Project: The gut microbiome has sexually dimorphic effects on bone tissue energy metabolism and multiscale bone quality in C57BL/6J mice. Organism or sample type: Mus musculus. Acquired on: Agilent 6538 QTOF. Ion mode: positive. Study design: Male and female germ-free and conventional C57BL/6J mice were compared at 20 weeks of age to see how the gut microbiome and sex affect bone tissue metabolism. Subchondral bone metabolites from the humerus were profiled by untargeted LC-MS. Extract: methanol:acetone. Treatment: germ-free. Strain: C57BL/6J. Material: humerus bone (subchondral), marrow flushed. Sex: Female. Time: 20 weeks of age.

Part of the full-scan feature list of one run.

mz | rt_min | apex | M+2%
752.547 | 4.77 | 5.1e3 | -
788.505 | 4.79 | 9.1e3 | -
766.521 | 4.81 | 8.2e3 | -
152.016 | 4.86 | 8.9e3 | -
866.343 | 4.88 | 9.2e3 | -
134.016 | 4.88 | 8.3e3 | -
735.274 | 4.90 | 9.8e3 | -
888.325 | 4.90 | 9.1e3 | -
757.258 | 4.93 | 8.1e3 | -
132.303 | 4.93 | 8.1e3 | -
204.153 | 5.00 | 7.9e3 | -
149.055 | 5.00 | 7.7e3 | -
150.055 | 5.02 | 9.3e3 | -
642.168 | 5.04 | 6.9e3 | -
360.998 | 5.06 | 9.8e3 | -
112.109 | 5.06 | 8.8e3 | -
126.019 | 5.06 | 7.9e3 | -
612.003 | 5.09 | 8.8e3 | -
148.000 | 5.09 | 5.2e3 | -
664.157 | 5.09 | 5.1e3 | -
567.982 | 5.09 | 4.7e3 | -
452.158 | 5.11 | 9.8e3 | -
596.028 | 5.11 | 9.6e3 | -
399.006 | 5.11 | 9.1e3 | -
574.049 | 5.11 | 8.4e3 | -
185.958 | 5.11 | 6.2e3 | -
201.928 | 5.11 | 4.7e3 | -
207.992 | 5.13 | 9.1e3 | -
112.083 | 5.13 | 8.8e3 | -
128.140 | 5.13 | 8.3e3 | -
234.103 | 5.13 | 8.1e3 | -
590.023 | 5.13 | 5.3e3 | -
142.082 | 5.15 | 7.6e3 | -
407.224 | 5.15 | 4.5e3 | -
196.138 | 5.18 | 8.6e3 | -
288.068 | 5.18 | 7.3e3 | -
118.120 | 5.18 | 7.2e3 | -
226.152 | 5.18 | 6.8e3 | -
222.143 | 5.20 | 6.4e3 | -
858.513 | 5.22 | 8.6e3 | -
808.503 | 5.22 | 6.1e3 | -
134.093 | 5.22 | 5.7e3 | -
123.135 | 5.22 | 5.5e3 | -
530.279 | 5.25 | 9.4e3 | -
554.282 | 5.25 | 7.9e3 | -
178.006 | 5.25 | 7.0e3 | -
274.185 | 5.27 | 8.0e3 | -
139.104 | 5.27 | 8.0e3 | -
622.284 | 5.27 | 5.5e3 | -
261.122 | 5.27 | 5.4e3 | -
556.199 | 5.29 | 8.5e3 | -
199.985 | 5.29 | 8.2e3 | -
106.047 | 5.29 | 5.8e3 | -
112.895 | 5.29 | 5.3e3 | -
247.015 | 5.29 | 3.8e3 | -
393.302 | 5.31 | 9.1e3 | -
409.276 | 5.31 | 7.2e3 | -
371.320 | 5.31 | 7.0e3 | -
474.283 | 5.31 | 5.3e3 | -
266.068 | 5.31 | 3.8e3 | -
810.512 | 5.31 | 3.4e3 | -
566.218 | 5.34 | 9.4e3 | -
114.051 | 5.34 | 6.4e3 | -
196.128 | 5.34 | 5.5e3 | -
154.021 | 5.34 | 5.1e3 | -
768.535 | 5.34 | 3.8e3 | -
124.380 | 5.34 | 2.7e3 | -
287.047 | 5.36 | 6.8e3 | -
176.007 | 5.36 | 6.6e3 | -
788.534 | 5.36 | 6.1e3 | -
212.140 | 5.36 | 5.7e3 | -
337.078 | 5.36 | 5.5e3 | -
893.462 | 5.36 | 5.4e3 | -
834.509 | 5.36 | 4.2e3 | -
299.121 | 5.36 | 3.7e3 | -
240.230 | 5.38 | 6.9e3 | -
296.044 | 5.38 | 6.6e3 | -
309.030 | 5.38 | 6.3e3 | -
102.951 | 5.38 | 5.7e3 | -
397.250 | 5.40 | 8.2e3 | -
139.117 | 5.40 | 6.5e3 | -
207.962 | 5.40 | 5.3e3 | -
101.962 | 5.40 | 4.9e3 | -
790.547 | 5.40 | 4.1e3 | -
318.052 | 5.43 | 7.1e3 | -
340.034 | 5.43 | 6.5e3 | -
126.961 | 5.43 | 6.4e3 | -
209.958 | 5.43 | 4.3e3 | -
222.984 | 5.43 | 3.9e3 | -
338.030 | 5.43 | 3.7e3 | -
148.110 | 5.45 | 9.2e3 | -
357.241 | 5.45 | 6.7e3 | -
100.074 | 5.45 | 4.5e3 | -
182.052 | 5.45 | 4.2e3 | -
192.995 | 5.45 | 4.1e3 | -
368.036 | 5.49 | 3.0e3 | -
147.075 | 5.54 | 8.2e3 | -
159.003 | 5.54 | 8.1e3 | -
126.965 | 5.54 | 7.7e3 | -
345.068 | 5.54 | 4.0e3 | -
260.948 | 5.54 | 3.9e3 | -
357.025 | 5.54 | 3.5e3 | -
359.084 | 5.56 | 9.8e3 | -
371.038 | 5.56 | 9.3e3 | -
466.326 | 5.56 | 8.1e3 | -
349.059 | 5.56 | 7.8e3 | -
527.136 | 5.56 | 6.6e3 | -
128.069 | 5.56 | 4.8e3 | -
335.044 | 5.56 | 3.8e3 | -
513.121 | 5.56 | 3.8e3 | -
308.114 | 5.56 | 3.5e3 | -
597.226 | 5.59 | 8.1e3 | -
564.242 | 5.59 | 4.8e3 | -
549.274 | 5.61 | 9.9e3 | -
570.247 | 5.61 | 9.6e3 | -
101.068 | 5.61 | 4.3e3 | -
361.269 | 5.61 | 3.8e3 | -
124.237 | 5.61 | 3.4e3 | -
480.239 | 5.63 | 6.7e3 | -
524.265 | 5.63 | 5.7e3 | -
937.487 | 5.63 | 4.5e3 | -
530.319 | 5.63 | 3.3e3 | -
122.903 | 5.65 | 4.6e3 | -
132.063 | 5.68 | 3.7e3 | -
112.050 | 5.70 | 4.9e3 | -
158.035 | 5.72 | 4.3e3 | -
476.269 | 5.77 | 4.8e3 | -
651.526 | 5.77 | 4.5e3 | -
933.530 | 5.79 | 5.4e3 | -
169.983 | 5.79 | 4.5e3 | -
931.517 | 5.79 | 4.4e3 | -
120.907 | 5.81 | 7.6e3 | -
206.020 | 5.81 | 3.8e3 | -
137.102 | 5.84 | 8.0e3 | -
114.088 | 5.84 | 3.1e3 | -
502.253 | 5.86 | 8.9e3 | -
887.550 | 5.86 | 6.0e3 | -
965.539 | 5.86 | 5.8e3 | -
310.016 | 5.86 | 5.0e3 | -
124.272 | 5.86 | 3.6e3 | -
125.134 | 5.86 | 2.7e3 | -
900.537 | 5.88 | 4.9e3 | -
491.786 | 5.88 | 4.6e3 | -
166.128 | 5.90 | 7.1e3 | -
118.907 | 5.90 | 6.5e3 | -
876.539 | 5.90 | 4.1e3 | -
137.106 | 5.93 | 8.9e3 | -
449.138 | 5.93 | 4.4e3 | -
395.097 | 5.95 | 7.8e3 | -
139.104 | 5.95 | 7.6e3 | -
489.113 | 5.95 | 7.4e3 | -
124.229 | 5.99 | 4.5e3 | -
826.531 | 6.02 | 8.8e3 | -
898.459 | 6.02 | 8.5e3 | -
888.501 | 6.02 | 6.3e3 | -
504.336 | 6.11 | 9.7e3 | -
820.533 | 6.11 | 9.0e3 | -
337.174 | 6.13 | 7.6e3 | -
124.202 | 6.13 | 4.6e3 | -
124.218 | 6.13 | 4.4e3 | -
838.542 | 6.18 | 8.1e3 | -
814.546 | 6.18 | 5.4e3 | -
788.534 | 6.18 | 4.7e3 | -
570.272 | 6.20 | 9.3e3 | -
135.923 | 6.22 | 9.1e3 | -
198.081 | 6.22 | 7.3e3 | -
137.102 | 6.24 | 8.3e3 | -
256.127 | 6.24 | 8.2e3 | -
191.038 | 6.24 | 6.5e3 | -
101.962 | 6.24 | 6.3e3 | -
123.154 | 6.24 | 2.5e3 | -
125.134 | 6.24 | 2.3e3 | -
212.140 | 6.27 | 5.3e3 | -
123.135 | 6.27 | 5.2e3 | -
120.907 | 6.29 | 8.2e3 | -
546.271 | 6.29 | 8.1e3 | -
139.117 | 6.29 | 6.0e3 | -
790.547 | 6.29 | 3.1e3 | -
535.811 | 6.31 | 6.8e3 | -
627.526 | 6.31 | 3.4e3 | -
571.277 | 6.31 | 2.9e3 | -
853.570 | 6.33 | 9.8e3 | 53
526.306 | 6.33 | 9.0e3 | -
217.103 | 6.33 | 3.3e3 | -
116.102 | 6.33 | 3.2e3 | -
875.552 | 6.33 | 3.0e3 | -
187.140 | 6.40 | 7.4e3 | -
130.084 | 6.40 | 3.6e3 | -
121.086 | 6.40 | 3.1e3 | -
114.088 | 6.40 | 2.2e3 | -
645.292 | 6.40 | 1.9e3 | -
603.284 | 6.43 | 3.1e3 | -
114.062 | 6.43 | 2.3e3 | -
102.951 | 6.45 | 8.2e3 | -
643.279 | 6.47 | 4.3e3 | -
122.903 | 6.47 | 4.3e3 | -
623.308 | 6.47 | 3.6e3 | -
137.917 | 6.47 | 2.5e3 | -
147.087 | 6.49 | 6.5e3 | -
217.097 | 6.49 | 4.2e3 | -
